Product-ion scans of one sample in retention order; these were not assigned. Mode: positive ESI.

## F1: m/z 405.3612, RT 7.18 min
- WEAK, up to 10%: 219.173, 264.237, 299.090, 336.168, 345.198, 365.815, 402.403
- MEDIUM, 10 to 30%: 133.084, 177.111, 213.076, 266.204, 299.293, 299.812, 315.305, 379.215, 403.190
- STRONG, 30 to 70%: 195.124, 391.345, 403.280
- VERY STRONG, over 70%: 405.357

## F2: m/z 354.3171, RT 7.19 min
- WEAK, up to 10%: 97.100, 111.063, 145.104, 155.129, 253.117, 265.255, 296.295, 311.129, 313.289, 314.297, 337.294, 338.173, 339.291, 339.879, 350.316
- MEDIUM, 10 to 30%: 95.019, 101.041, 117.076, 279.157
- STRONG, 30 to 70%: 332.310
- VERY STRONG, over 70%: 331.305, 354.319

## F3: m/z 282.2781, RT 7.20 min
- MEDIUM, 10 to 30%: 100.115, 111.083, 123.118, 139.142, 163.150, 247.234, 265.255, 266.260
- STRONG, 30 to 70%: 97.103, 149.133
- VERY STRONG, over 70%: 282.276

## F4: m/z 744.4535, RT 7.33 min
- MEDIUM, 10 to 30%: 649.475
- STRONG, 30 to 70%: 648.474
- VERY STRONG, over 70%: 647.467

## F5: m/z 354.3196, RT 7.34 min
- WEAK, up to 10%: 97.044, 99.060, 131.087, 147.083, 171.117, 174.015, 230.138, 251.281, 289.258, 301.263, 308.901, 313.292, 329.286, 333.303, 336.264, 344.324, 349.310
- MEDIUM, 10 to 30%: 95.018, 314.296
- STRONG, 30 to 70%: 332.308
- VERY STRONG, over 70%: 331.301, 354.317

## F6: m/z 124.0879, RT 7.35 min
- MEDIUM, 10 to 30%: 123.087, 124.038
- VERY STRONG, over 70%: 124.087

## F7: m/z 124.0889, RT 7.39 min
- WEAK, up to 10%: 123.057, 123.960
- MEDIUM, 10 to 30%: 123.092, 124.035
- VERY STRONG, over 70%: 124.087

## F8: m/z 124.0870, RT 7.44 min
- WEAK, up to 10%: 123.072, 123.094
- MEDIUM, 10 to 30%: 124.036
- VERY STRONG, over 70%: 124.087

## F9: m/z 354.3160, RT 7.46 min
- WEAK, up to 10%: 97.096, 107.063, 109.102, 117.071, 145.106, 149.104, 175.106, 179.200, 180.110, 183.212, 203.166, 243.133, 254.163, 313.290, 336.299, 337.178
- MEDIUM, 10 to 30%: 77.003, 113.078, 295.270, 332.292
- VERY STRONG, over 70%: 331.293, 354.315

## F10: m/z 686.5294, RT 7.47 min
- WEAK, up to 10%: 95.087, 99.114, 115.075, 117.087, 175.088, 239.148, 265.162, 283.172, 312.296, 312.318, 313.320, 353.276, 357.332, 435.240, 463.250
- MEDIUM, 10 to 30%: 89.058, 133.083, 184.072, 222.140
- STRONG, 30 to 70%: 177.111, 311.294
- VERY STRONG, over 70%: 686.539

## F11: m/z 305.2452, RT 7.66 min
- MEDIUM, 10 to 30%: 130.028, 198.097
- VERY STRONG, over 70%: 305.248

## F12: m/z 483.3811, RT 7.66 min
- WEAK, up to 10%: 135.076, 154.077, 175.992, 177.107, 209.996, 210.115, 229.136, 283.262, 321.302, 347.007, 353.271, 353.865, 359.161, 394.227, 420.207, 426.300, 444.210, 477.744, 481.250, 481.449
- STRONG, 30 to 70%: 481.358
- VERY STRONG, over 70%: 483.378

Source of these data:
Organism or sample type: Homo sapiens
MS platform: maXis
Preparation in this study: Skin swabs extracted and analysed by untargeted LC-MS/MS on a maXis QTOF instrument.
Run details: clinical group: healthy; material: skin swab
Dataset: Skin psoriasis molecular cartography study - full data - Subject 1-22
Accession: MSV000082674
